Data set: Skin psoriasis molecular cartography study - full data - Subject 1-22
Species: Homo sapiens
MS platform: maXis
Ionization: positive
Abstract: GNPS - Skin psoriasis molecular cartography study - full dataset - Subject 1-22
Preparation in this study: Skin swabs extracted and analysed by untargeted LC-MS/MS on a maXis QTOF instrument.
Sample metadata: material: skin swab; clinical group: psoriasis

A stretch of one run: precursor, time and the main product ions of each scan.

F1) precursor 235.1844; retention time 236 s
strong (>30%): 235.1812
medium (5-30%): 86.0947 175.0733
weak (<5%): 125.0258 177.0305 185.0474 216.0998

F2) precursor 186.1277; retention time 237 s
strong (>30%): 163.1164 186.1300
medium (5-30%): 127.0949 145.0992 157.0733 164.1134 169.1543 179.9854 181.1277 182.1255

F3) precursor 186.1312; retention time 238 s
strong (>30%): 163.1147 186.1284
medium (5-30%): 127.0952 128.0959 134.0086 181.1275
weak (<5%): 94.0293 123.0771 128.0681 142.1253

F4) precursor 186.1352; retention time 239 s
strong (>30%): 163.1148 181.1289
medium (5-30%): 77.0053 121.0673 127.0918 145.1054 146.1067 164.1170 165.1140 177.0277

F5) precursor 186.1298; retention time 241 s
strong (>30%): 163.1145 186.1305
medium (5-30%): 89.0448 93.0318 111.0516 127.0921 164.1167 181.1248
weak (<5%): 125.0664 182.1248

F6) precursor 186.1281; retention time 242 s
strong (>30%): 163.1146 181.1266 186.1302
medium (5-30%): 121.0660 145.1067 162.0053 164.1154
weak (<5%): 84.9588 135.0892 161.0975

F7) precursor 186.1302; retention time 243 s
strong (>30%): 163.1162 181.1247 186.1323
medium (5-30%): 93.0357 99.0605 145.1060 164.1128
weak (<5%): 79.0191 146.1080 169.0841

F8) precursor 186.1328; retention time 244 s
strong (>30%): 163.1141
medium (5-30%): 127.0937 145.1051 164.1180 181.1277
weak (<5%): 85.0984 114.9659 120.0438 146.1047 147.1071

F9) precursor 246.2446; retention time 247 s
strong (>30%): 201.0725 202.2147

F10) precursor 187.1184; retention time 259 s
strong (>30%): 163.1177 187.1188
medium (5-30%): 159.0126 163.9542 164.1116

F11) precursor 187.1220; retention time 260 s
strong (>30%): 163.1175 187.1207
medium (5-30%): 164.1141 177.0168 181.1257 181.9518 181.9764 182.1283
weak (<5%): 165.1568

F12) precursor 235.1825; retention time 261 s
strong (>30%): 235.1831
medium (5-30%): 86.0940 191.1049
weak (<5%): 87.0952 183.0233 194.0458

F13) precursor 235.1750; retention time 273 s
strong (>30%): 86.0955
medium (5-30%): 83.0194 99.9864 195.0127

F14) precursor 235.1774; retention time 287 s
strong (>30%): 86.0960
medium (5-30%): 150.0923 179.8587
weak (<5%): 87.0632

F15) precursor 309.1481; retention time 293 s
strong (>30%): 309.1519
medium (5-30%): 131.0509 178.0748 208.1255 216.1210 243.1030 249.1302 267.1035 293.2115 294.1216

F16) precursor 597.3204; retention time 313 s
strong (>30%): 597.3192
medium (5-30%): 134.1042 192.0938 211.0924 307.1631 331.1829 409.2085 437.2103 455.2822 559.2988

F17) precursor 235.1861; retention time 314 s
strong (>30%): 86.0975 87.0959 163.0434 233.1701
medium (5-30%): 99.0742 176.1403

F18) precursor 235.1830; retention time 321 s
strong (>30%): 86.0952 235.1805
weak (<5%): 87.0970 159.1110 196.0281

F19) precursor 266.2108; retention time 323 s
strong (>30%): 107.0838 167.0704 169.0787 200.9973 244.0302 249.1015

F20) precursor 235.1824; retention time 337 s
strong (>30%): 235.1815
medium (5-30%): 86.0952
weak (<5%): 196.0941 207.0579 210.9530

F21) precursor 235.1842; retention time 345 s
strong (>30%): 235.1807
medium (5-30%): 86.0931
weak (<5%): 87.1012 125.0268 189.0503 192.9459

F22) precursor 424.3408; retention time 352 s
strong (>30%): 424.3465
medium (5-30%): 95.0810 105.0674 184.0740 195.0499 252.1730 271.1696 359.2505 364.3369 379.1258

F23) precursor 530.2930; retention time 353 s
strong (>30%): 389.2684
medium (5-30%): 103.0374 119.0873 121.1019 203.1801 245.0690 287.2567 390.2754 391.2724 530.2941

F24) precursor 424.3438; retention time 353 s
strong (>30%): 424.3456
medium (5-30%): 97.1041 111.0830 181.1638 197.1921 209.0716 257.0901 267.1577 320.3041 369.2326

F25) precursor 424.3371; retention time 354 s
strong (>30%): 424.3422
medium (5-30%): 85.0302 133.0968 173.0156 173.1289 179.1100 257.1921 291.2670 295.1895 310.1556

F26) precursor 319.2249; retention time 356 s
strong (>30%): 319.2251
medium (5-30%): 169.0863 172.9205 184.0759 301.2151 309.2132 317.1794

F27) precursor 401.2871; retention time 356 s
strong (>30%): 401.2887
medium (5-30%): 184.0713 296.2925 297.2971 308.9890 342.2125
weak (<5%): 301.2525 307.9482

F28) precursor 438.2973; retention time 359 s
strong (>30%): 438.3019
medium (5-30%): 205.0799 266.2862 284.2915 395.2681 422.3151
weak (<5%): 169.1227 223.2053 397.2750 423.3360

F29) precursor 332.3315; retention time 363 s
strong (>30%): 332.3344
medium (5-30%): 119.0823 212.2380 213.2481 267.0352
weak (<5%): 167.0374 184.0679 255.1231 299.1242 330.1121

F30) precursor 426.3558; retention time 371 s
strong (>30%): 426.3531
medium (5-30%): 85.0260 153.0461 172.1348 213.1049 307.1582 321.1322 325.2372 367.2838 371.1713

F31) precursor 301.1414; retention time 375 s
strong (>30%): 301.1449
medium (5-30%): 95.0840 169.0967 189.1204 205.2098 229.0997 245.0813 265.2127 267.2291 285.2595

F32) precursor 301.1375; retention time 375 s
strong (>30%): 172.0090 241.2263 243.1059 249.0455 261.1736
medium (5-30%): 241.0307

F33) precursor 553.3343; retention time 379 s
strong (>30%): 553.3304
medium (5-30%): 193.1312 225.1484 227.1281 309.9947 409.2245 535.3263 547.3341 550.3807 551.3600

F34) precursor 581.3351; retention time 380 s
strong (>30%): 581.3281
medium (5-30%): 117.0930 371.2480 393.2132 394.2451 437.2150 438.2238 539.3258 579.3568
weak (<5%): 133.0985

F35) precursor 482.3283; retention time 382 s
strong (>30%): 341.3061 464.3148 482.3242
medium (5-30%): 216.0604 270.0192 310.3140 342.3155 449.2924 465.3192 466.3220

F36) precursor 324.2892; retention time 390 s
strong (>30%): 324.2927
medium (5-30%): 111.0415 209.1159 246.2358 261.1702 265.2507 281.2132 303.3131 306.2769 307.2564

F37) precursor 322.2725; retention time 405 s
strong (>30%): 322.2698
medium (5-30%): 109.1043 155.1445 235.1270

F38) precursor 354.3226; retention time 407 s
strong (>30%): 331.2998
medium (5-30%): 113.0737 135.1090 146.0701 149.1007 240.1226 245.2150 263.2404 332.3120 352.2560

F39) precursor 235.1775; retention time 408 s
strong (>30%): 235.1797
medium (5-30%): 86.0937 178.0569

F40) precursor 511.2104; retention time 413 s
strong (>30%): 111.0852 165.0896 177.1185 183.1000 327.2094 372.9379 393.1490 449.0784 451.3299 475.3466

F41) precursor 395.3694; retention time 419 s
strong (>30%): 195.1194 352.3547 377.3268 378.3251 395.3749
medium (5-30%): 159.1183 175.1539 329.2275 339.2542 353.2839

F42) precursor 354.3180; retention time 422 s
strong (>30%): 331.3032 332.3098 354.3158
medium (5-30%): 99.0605 113.0762 127.1113 131.0890 132.0882 147.0848 161.0990

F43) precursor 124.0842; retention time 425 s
strong (>30%): 124.0867
medium (5-30%): 123.0841 124.0352

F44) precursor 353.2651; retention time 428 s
strong (>30%): 331.3036 353.2691
medium (5-30%): 90.0389 113.0774 117.0706 147.0771 197.1342 281.1795 332.3032 351.1741

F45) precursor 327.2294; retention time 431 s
strong (>30%): 327.2295
medium (5-30%): 133.0871 169.1322 205.0816 325.1171

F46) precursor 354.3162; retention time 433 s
strong (>30%): 331.2997
medium (5-30%): 89.0408 97.0433 103.0552 177.1166 237.1151 313.2877 314.2906 332.2991 332.3146

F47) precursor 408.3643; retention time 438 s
strong (>30%): 391.3434
medium (5-30%): 107.0927 141.1598 195.1243 196.1284 241.2659 251.1985 349.2776 392.3486 408.3649

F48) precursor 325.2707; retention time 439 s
strong (>30%): 325.2727
medium (5-30%): 229.0712 267.1447 278.1534 323.2579
weak (<5%): 125.0999 237.0779 265.1962 321.2854

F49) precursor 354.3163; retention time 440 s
strong (>30%): 331.3017 354.3188
medium (5-30%): 113.0597 117.0759 203.1772 235.2101 312.2916 313.2963 332.3025 333.3065

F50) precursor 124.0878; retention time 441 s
strong (>30%): 124.0861
medium (5-30%): 123.0880 124.0384
weak (<5%): 124.2926

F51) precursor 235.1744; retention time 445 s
strong (>30%): 86.0967 87.1003 123.1117
medium (5-30%): 177.1010

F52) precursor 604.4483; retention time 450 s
strong (>30%): 604.4438
medium (5-30%): 117.0906 133.0892 166.0909 177.1129 221.1415 283.1873 377.2312 551.3075 595.9013

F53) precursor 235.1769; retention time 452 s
strong (>30%): 235.1789
medium (5-30%): 86.0954
weak (<5%): 219.1741 219.2120

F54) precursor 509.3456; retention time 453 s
strong (>30%): 509.3444
medium (5-30%): 89.0568 283.1740 299.2860 451.3506 473.2685 493.4100 494.4070 507.3270 507.3929

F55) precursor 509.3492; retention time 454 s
strong (>30%): 493.4120 509.3477
medium (5-30%): 101.0667 171.1046 177.1202 197.0778 210.0867 326.2658 481.2741 507.3375

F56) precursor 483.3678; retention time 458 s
strong (>30%): 483.3641
medium (5-30%): 133.0830 177.1117 233.1743 255.1561 342.2091 377.2324 425.3487 439.3634 481.3425

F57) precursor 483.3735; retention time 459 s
strong (>30%): 483.3675
medium (5-30%): 97.1066 125.1002 189.1130 191.1655 227.1314 463.3740 463.4060 467.3496 481.3618

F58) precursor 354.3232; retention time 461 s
strong (>30%): 313.2955 331.3078
medium (5-30%): 93.0373 97.1031 123.0913 145.1024 161.1016 329.2936 332.3134 349.3135

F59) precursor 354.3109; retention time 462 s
strong (>30%): 313.2899 331.3004
medium (5-30%): 99.0590 111.1124 113.0783 197.2218 237.2037 287.2539 314.2901 332.3137

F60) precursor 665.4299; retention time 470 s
strong (>30%): 665.4222
medium (5-30%): 117.0856 211.0888 409.1784 663.4434
weak (<5%): 111.1170 385.2230 491.3701 633.4749 643.5759

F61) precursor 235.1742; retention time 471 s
strong (>30%): 86.0980 176.1160
medium (5-30%): 192.1126

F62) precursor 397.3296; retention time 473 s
strong (>30%): 397.3269
weak (<5%): 111.1160 189.0060 196.0832 199.0678 213.1671 329.1756 395.3634

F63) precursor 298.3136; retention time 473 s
strong (>30%): 298.3170
medium (5-30%): 223.0957 257.2647 279.2338
weak (<5%): 275.2615

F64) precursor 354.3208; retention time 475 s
strong (>30%): 331.3008 354.3182
medium (5-30%): 99.0610 113.0752 258.2324 313.2910 332.3038
weak (<5%): 97.0996 131.0882 333.3032

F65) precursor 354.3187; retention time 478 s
strong (>30%): 331.3036 332.3034 354.3182
medium (5-30%): 83.0837 99.0606 117.0728 169.1145 295.2750 313.2906 349.3177

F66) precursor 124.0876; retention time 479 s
strong (>30%): 124.0862
medium (5-30%): 123.0920 124.0350
weak (<5%): 124.2833 124.3359

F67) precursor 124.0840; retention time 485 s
strong (>30%): 124.0859
medium (5-30%): 123.0878 124.0333
weak (<5%): 124.1594

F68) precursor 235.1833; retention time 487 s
strong (>30%): 235.1803
medium (5-30%): 86.0973

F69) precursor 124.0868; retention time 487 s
strong (>30%): 124.0863
weak (<5%): 97.0637

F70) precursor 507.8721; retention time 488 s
strong (>30%): 89.0631 177.1127 191.1037 200.1010 221.1461 222.1499 289.1701 373.2170 377.2205 442.3392

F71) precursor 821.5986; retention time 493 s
strong (>30%): 821.5975
weak (<5%): 97.0606 133.0863 165.0900 184.0754 224.0994 621.4578 817.6466 818.6412 819.5381

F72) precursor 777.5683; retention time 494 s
strong (>30%): 777.5677
weak (<5%): 117.0917 177.1071 263.1933 313.2796 457.2161 617.4752 774.6466 775.5240 775.6346

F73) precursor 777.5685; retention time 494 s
strong (>30%): 777.5708
weak (<5%): 115.0761 371.1003 381.1572 736.0561 773.6238 774.6209 775.4756 775.5369 775.6180

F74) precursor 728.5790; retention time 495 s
strong (>30%): 728.5820
medium (5-30%): 89.0617 101.0704 156.1791 165.1673 177.1125 231.1582 375.1863 711.4971 711.5610

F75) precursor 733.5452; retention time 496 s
strong (>30%): 733.5406
weak (<5%): 101.0724 115.0709 187.0987 231.1036 379.3010 729.5951 730.5959 731.4751 731.5295

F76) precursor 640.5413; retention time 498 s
strong (>30%): 640.5391
medium (5-30%): 89.0612 133.0862 177.1145 227.1272 451.3647 466.3806 623.5005 624.5263 638.4156

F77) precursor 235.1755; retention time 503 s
strong (>30%): 86.0944
medium (5-30%): 87.1023 151.0556

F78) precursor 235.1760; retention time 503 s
strong (>30%): 86.0966
medium (5-30%): 193.0888
weak (<5%): 87.8703

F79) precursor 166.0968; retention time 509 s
strong (>30%): 166.0956
medium (5-30%): 124.0854 125.0922
weak (<5%): 125.0716 150.0590

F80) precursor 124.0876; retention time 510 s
strong (>30%): 124.0866
weak (<5%): 84.0417

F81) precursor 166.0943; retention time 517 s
strong (>30%): 166.0977
medium (5-30%): 124.0858
weak (<5%): 149.0798

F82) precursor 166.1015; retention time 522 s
strong (>30%): 124.0865 166.0979
medium (5-30%): 121.0883 125.0206 125.0577 126.0669 148.0893
weak (<5%): 125.0877

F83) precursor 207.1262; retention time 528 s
strong (>30%): 148.0872 165.1149 207.1239
medium (5-30%): 104.0483 136.0818 140.0691 166.0968
weak (<5%): 166.0462 166.1293 168.1646

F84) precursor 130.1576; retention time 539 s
strong (>30%): 130.1589
medium (5-30%): 87.0182

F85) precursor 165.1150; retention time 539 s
strong (>30%): 124.0843 148.0853 165.1145

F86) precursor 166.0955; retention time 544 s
strong (>30%): 166.0992
medium (5-30%): 124.0870 125.0732
weak (<5%): 82.0258 85.0468

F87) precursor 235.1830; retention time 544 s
strong (>30%): 235.1796
medium (5-30%): 86.0944 87.0998
weak (<5%): 133.0980 162.1093 177.0932 199.1192

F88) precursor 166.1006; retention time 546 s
strong (>30%): 124.0866
medium (5-30%): 83.0586 125.0736 126.0495 138.0976 148.0889 149.0790

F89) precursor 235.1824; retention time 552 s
strong (>30%): 235.1797
medium (5-30%): 86.0955
weak (<5%): 105.0025 150.0619 167.0783 169.0381 177.0798 178.1010

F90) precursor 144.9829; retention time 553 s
strong (>30%): 104.0435 121.9646 144.9811

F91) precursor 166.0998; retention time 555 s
strong (>30%): 166.0972
medium (5-30%): 124.0857
weak (<5%): 151.0091

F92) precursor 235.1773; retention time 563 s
strong (>30%): 235.1808
medium (5-30%): 86.0950
weak (<5%): 163.0891 176.0930

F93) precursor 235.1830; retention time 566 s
strong (>30%): 235.1794
medium (5-30%): 86.0951
weak (<5%): 86.0743 147.0127 217.1469

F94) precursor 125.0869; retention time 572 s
strong (>30%): 125.0856
weak (<5%): 107.0632

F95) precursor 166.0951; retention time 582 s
strong (>30%): 166.0965
medium (5-30%): 124.0858 125.0872
weak (<5%): 126.1061 149.0812

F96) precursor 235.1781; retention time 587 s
strong (>30%): 235.1816
medium (5-30%): 86.0962
weak (<5%): 148.0068 169.0376 190.0225 191.0200

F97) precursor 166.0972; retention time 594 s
strong (>30%): 124.0868 166.0973

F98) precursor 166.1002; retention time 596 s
strong (>30%): 166.0982
medium (5-30%): 124.0863 125.0939

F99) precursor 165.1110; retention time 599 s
strong (>30%): 124.0890 165.1126
medium (5-30%): 125.0685
